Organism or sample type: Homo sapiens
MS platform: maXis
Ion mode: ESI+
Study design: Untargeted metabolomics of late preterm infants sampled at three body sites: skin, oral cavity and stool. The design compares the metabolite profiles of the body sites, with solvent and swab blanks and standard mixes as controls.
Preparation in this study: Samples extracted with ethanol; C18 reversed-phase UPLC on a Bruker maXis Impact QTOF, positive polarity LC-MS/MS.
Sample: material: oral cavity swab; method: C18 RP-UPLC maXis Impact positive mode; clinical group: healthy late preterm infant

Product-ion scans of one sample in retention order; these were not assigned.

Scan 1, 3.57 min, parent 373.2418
[135.124,100.00],[211.180,78.91],[193.169,74.66],[109.107,64.99],[175.157,44.07]
[137.104,31.54],[151.157,25.12],[133.108,18.10],[151.121,16.83],[149.067,13.49]

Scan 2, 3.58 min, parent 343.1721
[105.039,100.00],[163.084,98.88],[137.068,13.10],[106.044,10.31],[181.060,10.21]
[164.088,8.15],[341.210,3.81],[99.048,3.49],[247.101,3.38],[109.107,3.32]

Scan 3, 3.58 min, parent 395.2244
[395.225,100.00],[393.212,8.95],[107.054,5.26],[193.171,4.62],[215.033,4.17]
[265.152,4.10],[129.062,3.97],[149.065,3.93],[105.040,3.85],[299.135,3.61]

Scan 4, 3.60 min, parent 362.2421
[163.084,100.00],[105.040,97.90],[89.065,39.23],[107.055,34.01],[133.094,20.19]
[164.086,14.84],[73.033,13.48],[106.043,9.99],[80.060,9.06],[177.017,7.29]

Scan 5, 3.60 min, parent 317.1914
[107.055,100.00],[149.068,93.55],[105.039,37.55],[133.072,24.46],[147.088,11.44]
[150.071,8.28],[187.121,8.17],[145.073,6.63],[108.058,6.17],[161.105,4.21]

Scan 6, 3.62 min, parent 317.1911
[149.067,100.00],[105.039,40.16],[107.055,39.01],[150.071,10.27],[133.072,9.00]
[147.088,4.33],[106.043,3.88],[108.058,3.82],[187.120,3.20],[145.073,2.70]

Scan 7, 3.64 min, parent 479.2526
[107.055,100.00],[187.121,27.03],[133.071,19.14],[267.169,13.26],[147.089,12.16]
[267.129,9.14],[281.165,8.63],[149.067,7.81],[145.074,6.55],[249.159,5.96]

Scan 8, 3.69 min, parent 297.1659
[215.035,100.00],[133.073,99.85],[197.024,57.08],[107.056,39.33],[179.012,31.05]
[105.075,26.81],[105.040,21.57],[160.999,16.14],[133.107,13.22],[95.055,11.64]

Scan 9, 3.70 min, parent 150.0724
[105.041,100.00],[95.055,29.25],[77.044,23.22],[106.045,8.43],[96.059,2.18]

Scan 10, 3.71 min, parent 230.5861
[105.040,100.00],[215.036,54.20],[149.069,53.61],[197.025,36.25],[179.013,20.94]
[95.056,10.93],[150.072,9.50],[106.044,9.36],[161.001,8.78],[77.044,6.09]

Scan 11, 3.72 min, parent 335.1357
[230.085,100.00],[105.040,89.21],[215.036,60.50],[285.082,51.71],[197.025,36.91]
[267.071,33.74],[163.038,20.03],[179.013,19.78],[149.069,19.09],[181.050,15.99]

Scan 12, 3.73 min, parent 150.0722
[105.042,100.00],[95.055,32.08],[77.044,23.67],[106.045,8.13],[96.059,2.35]

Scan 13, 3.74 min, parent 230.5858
[105.040,100.00],[215.036,72.75],[197.024,47.78],[149.069,47.31],[179.013,25.88]
[95.055,13.07],[161.001,10.89],[106.044,9.36],[77.044,7.74],[150.072,6.72]

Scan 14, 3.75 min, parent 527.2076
[181.060,100.00],[185.092,24.51],[182.064,10.28],[153.064,9.58],[199.072,5.30]
[325.112,5.16],[155.080,4.02],[154.071,3.27],[140.055,2.56],[149.069,2.46]

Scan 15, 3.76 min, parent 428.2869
[89.065,100.00],[133.094,78.37],[233.093,50.68],[105.041,39.53],[73.034,28.83]
[177.123,28.78],[102.073,28.64],[273.089,16.60],[80.061,16.47],[285.077,12.93]

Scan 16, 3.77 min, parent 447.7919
[133.093,100.00],[233.091,83.10],[89.065,64.98],[177.123,53.15],[234.097,51.27]
[235.100,39.06],[251.098,32.11],[102.073,27.18],[144.087,24.55],[149.069,21.98]

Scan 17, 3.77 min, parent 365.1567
[365.160,100.00],[105.039,47.57],[349.218,37.66],[151.047,25.63],[363.198,24.91]
[215.034,18.42],[247.099,17.24],[229.092,16.52],[179.012,14.72],[197.023,13.45]

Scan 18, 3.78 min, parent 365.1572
[365.158,100.00],[349.220,34.72],[105.040,31.30],[215.036,30.54],[363.199,22.65]
[197.023,21.64],[149.069,15.72],[247.101,14.17],[285.079,13.70],[181.049,13.16]

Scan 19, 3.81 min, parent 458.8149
[251.176,100.00],[233.091,47.36],[89.065,42.46],[133.094,41.21],[177.122,20.03]
[252.180,9.50],[102.074,7.56],[232.085,6.64],[249.159,6.64],[124.088,6.57]

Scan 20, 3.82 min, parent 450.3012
[133.094,100.00],[89.065,71.04],[80.061,28.27],[102.073,19.54],[105.040,16.99]
[149.068,16.27],[233.093,16.06],[177.122,14.76],[73.033,12.68],[124.086,11.64]

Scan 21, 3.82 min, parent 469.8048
[133.093,100.00],[89.064,77.35],[261.124,47.35],[177.123,44.46],[467.290,31.19]
[233.091,29.60],[221.152,21.80],[144.086,20.50],[102.073,19.14],[149.069,19.02]

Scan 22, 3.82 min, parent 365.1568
[251.140,100.00],[365.158,80.22],[349.219,32.84],[215.035,32.54],[105.040,23.44]
[363.199,19.40],[309.184,14.86],[197.024,14.03],[167.078,13.21],[265.158,12.76]

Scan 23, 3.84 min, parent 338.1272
[215.035,100.00],[197.023,58.20],[179.011,37.76],[105.040,36.97],[267.071,28.81]
[285.080,27.62],[336.201,27.53],[338.127,24.29],[221.093,19.96],[161.003,17.40]

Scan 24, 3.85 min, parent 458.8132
[233.091,100.00],[249.160,27.91],[149.067,18.71],[251.171,12.55],[234.095,11.02]
[105.041,10.53],[285.082,10.44],[215.031,9.00],[89.065,8.47],[133.096,7.55]

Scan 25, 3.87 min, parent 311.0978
[156.086,100.00],[156.020,40.75],[108.050,38.16],[92.055,22.34],[311.098,17.32]
[245.117,12.05],[154.070,11.02],[155.077,8.21],[173.068,7.98],[218.035,7.21]

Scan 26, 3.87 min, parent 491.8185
[133.093,100.00],[89.066,62.35],[177.120,37.35],[285.081,25.51],[197.022,20.40]
[215.034,16.22],[221.152,13.87],[144.084,12.49],[233.091,11.87],[124.089,11.58]

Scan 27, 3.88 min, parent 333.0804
[149.068,100.00],[105.039,26.17],[150.071,10.83],[215.035,6.71],[197.022,4.23]
[333.081,3.59],[209.079,2.60],[106.043,2.02]

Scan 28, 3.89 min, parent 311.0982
[156.086,100.00],[108.050,42.38],[156.020,39.72],[92.055,24.05],[311.098,15.31]
[154.070,11.99],[245.117,10.77],[173.067,8.05],[218.035,7.64],[155.077,7.54]

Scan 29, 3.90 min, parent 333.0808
[149.068,100.00],[105.039,25.02],[150.071,11.82],[215.035,4.97],[197.024,2.48]
[106.043,2.21],[181.060,2.19]

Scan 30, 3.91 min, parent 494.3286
[133.093,100.00],[89.065,85.89],[285.079,56.40],[303.048,33.01],[102.074,32.42]
[124.088,28.93],[215.036,24.23],[87.050,23.71],[267.072,23.60],[73.033,23.44]

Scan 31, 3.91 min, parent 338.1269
[215.034,100.00],[197.023,69.14],[336.205,39.97],[179.013,31.57],[285.081,27.08]
[338.127,24.26],[105.038,19.06],[335.203,14.93],[267.071,14.78],[181.053,14.00]

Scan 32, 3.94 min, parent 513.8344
[133.093,100.00],[89.065,75.63],[177.121,33.76],[102.072,18.46],[233.087,16.58]
[124.088,14.76],[146.102,14.45],[87.050,13.96],[305.155,13.48],[80.059,11.60]

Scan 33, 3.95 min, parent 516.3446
[89.065,100.00],[133.094,97.66],[102.074,26.59],[177.122,26.46],[124.088,26.34]
[73.033,23.50],[305.154,22.08],[80.060,18.93],[233.093,16.54],[146.104,12.99]

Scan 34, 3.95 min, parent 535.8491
[133.094,100.00],[89.065,75.53],[177.122,43.41],[144.086,23.36],[221.152,16.02]
[102.075,11.62],[166.100,11.04],[146.104,10.41],[134.096,9.81],[337.128,8.63]

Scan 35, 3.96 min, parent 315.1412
[149.068,100.00],[105.040,39.55],[107.055,36.82],[150.072,8.81],[133.073,7.65]
[147.089,3.20],[187.122,2.94],[106.043,2.06],[145.074,2.06]

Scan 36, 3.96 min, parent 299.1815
[107.056,100.00],[105.039,26.29],[215.036,16.86],[105.076,13.65],[135.126,13.65]
[197.021,12.71],[119.094,12.65],[145.073,11.71],[133.072,10.60],[150.993,10.07]

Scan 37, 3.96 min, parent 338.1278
[215.037,100.00],[338.129,84.91],[285.080,46.08],[197.022,37.13],[121.071,34.89]
[107.054,28.92],[283.141,26.31],[160.998,24.63],[105.041,23.32],[336.204,21.82]

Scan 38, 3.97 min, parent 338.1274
[215.034,100.00],[338.128,61.77],[105.039,59.20],[275.073,41.54],[179.012,36.62]
[297.062,32.25],[336.208,32.06],[107.092,31.70],[197.026,31.51],[133.110,27.88]

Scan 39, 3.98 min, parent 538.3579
[133.094,100.00],[89.065,63.67],[102.074,27.51],[177.123,25.98],[124.088,24.51]
[337.123,20.37],[325.143,19.82],[146.102,13.96],[80.060,13.34],[87.050,11.45]

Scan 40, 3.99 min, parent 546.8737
[337.124,100.00],[133.094,25.20],[338.127,18.19],[89.065,17.24],[233.093,17.05]
[177.122,10.17],[124.088,4.44],[102.074,3.81],[233.127,3.38],[144.086,3.31]

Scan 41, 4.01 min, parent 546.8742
[337.125,100.00],[338.128,18.31],[233.092,15.26],[133.093,7.57],[89.065,4.46]
[177.123,3.22],[233.128,2.46],[339.134,2.37],[335.205,2.07]

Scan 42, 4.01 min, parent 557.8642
[133.094,100.00],[89.064,55.86],[177.122,40.09],[124.089,23.12],[337.124,19.48]
[149.068,19.26],[102.074,18.95],[247.098,14.69],[155.109,14.18],[277.112,11.85]

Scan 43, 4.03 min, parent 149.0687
[105.042,100.00],[95.055,39.60],[77.043,31.52],[149.069,15.12],[106.045,10.00]
[78.049,2.18],[103.059,2.13]

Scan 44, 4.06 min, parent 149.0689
[105.042,100.00],[95.055,40.70],[77.044,18.04],[149.069,14.16],[106.044,8.23]
[103.062,2.44]

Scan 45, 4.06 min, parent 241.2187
[123.124,100.00],[81.076,93.36],[105.041,51.66],[95.093,27.91],[140.151,25.59]
[84.086,19.80],[121.109,15.15],[79.061,13.89],[215.038,12.82],[119.093,11.93]

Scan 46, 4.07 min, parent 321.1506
[321.151,100.00],[215.033,19.18],[123.089,9.67],[149.068,8.98],[285.081,8.87]
[267.070,8.24],[105.040,8.07],[125.102,7.78],[143.097,6.35],[319.171,5.84]

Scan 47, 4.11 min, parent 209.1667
[105.040,100.00],[149.069,45.58],[95.055,14.12],[77.045,5.43],[106.045,4.15]
[149.106,3.31]

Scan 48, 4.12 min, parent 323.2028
[323.202,100.00],[249.162,12.62],[321.186,9.39],[305.189,7.48],[197.023,4.55]
[105.038,3.49],[131.093,2.95],[250.166,2.89],[215.038,2.87],[107.095,2.80]

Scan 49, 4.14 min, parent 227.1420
[105.040,100.00],[149.069,69.82],[93.075,42.60],[95.092,37.52],[135.125,36.82]
[163.124,35.91],[145.110,35.42],[107.093,26.03],[95.056,22.97],[121.072,19.15]

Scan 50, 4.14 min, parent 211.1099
[105.041,100.00],[149.069,46.88],[95.055,12.25],[106.044,6.05],[77.044,5.72]
[150.073,3.78]

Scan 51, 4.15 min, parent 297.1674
[133.073,100.00],[107.056,57.03],[105.076,23.49],[211.088,16.04],[215.036,14.88]
[237.106,12.17],[134.077,10.89],[105.040,9.97],[197.025,9.46],[147.052,7.51]

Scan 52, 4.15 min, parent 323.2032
[323.202,100.00],[249.162,16.02],[321.188,7.97],[305.193,5.43],[291.174,3.92]
[121.075,3.62],[95.094,3.02],[147.087,2.87],[105.079,2.79],[215.035,2.79]

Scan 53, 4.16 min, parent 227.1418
[105.040,100.00],[149.068,76.66],[95.092,35.67],[93.076,31.05],[145.111,30.13]
[79.060,23.96],[135.125,23.45],[91.060,20.40],[107.093,18.32],[95.054,18.12]

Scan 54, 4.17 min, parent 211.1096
[105.041,100.00],[149.069,50.15],[95.055,11.11],[77.044,5.93],[106.045,4.54]
[150.071,4.18],[91.061,2.28]

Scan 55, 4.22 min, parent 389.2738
[389.273,100.00],[217.094,11.25],[235.106,4.04],[333.184,3.98],[215.076,2.08]
[155.117,2.06],[282.099,2.04],[265.111,1.96],[191.113,1.88],[105.037,1.79]

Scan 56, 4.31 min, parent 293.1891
[293.189,100.00],[125.066,52.78],[215.034,41.60],[163.120,30.96],[149.103,24.50]
[209.131,20.25],[121.071,19.36],[123.088,18.40],[135.124,18.40],[105.041,16.20]

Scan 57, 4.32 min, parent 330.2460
[149.068,100.00],[105.039,25.51],[209.129,17.86],[125.066,6.99],[150.071,5.49]
[163.121,3.15],[127.118,3.10],[295.207,2.82],[181.132,2.72],[191.118,2.57]

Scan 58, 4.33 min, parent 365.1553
[365.156,100.00],[363.234,25.37],[105.040,22.84],[363.202,15.11],[215.035,10.59]
[121.035,10.36],[205.133,9.50],[143.093,8.36],[165.101,8.13],[209.124,7.73]

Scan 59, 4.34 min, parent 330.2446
[149.068,100.00],[209.128,37.79],[105.039,25.83],[125.067,12.90],[191.117,8.35]
[163.121,7.69],[150.071,7.45],[181.132,5.99],[127.119,5.31],[210.132,4.40]

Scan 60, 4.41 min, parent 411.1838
[351.158,100.00],[411.183,58.15],[149.105,55.08],[291.133,47.19],[409.276,38.92]
[131.091,28.37],[105.039,19.71],[352.162,19.40],[231.109,19.08],[95.053,13.44]
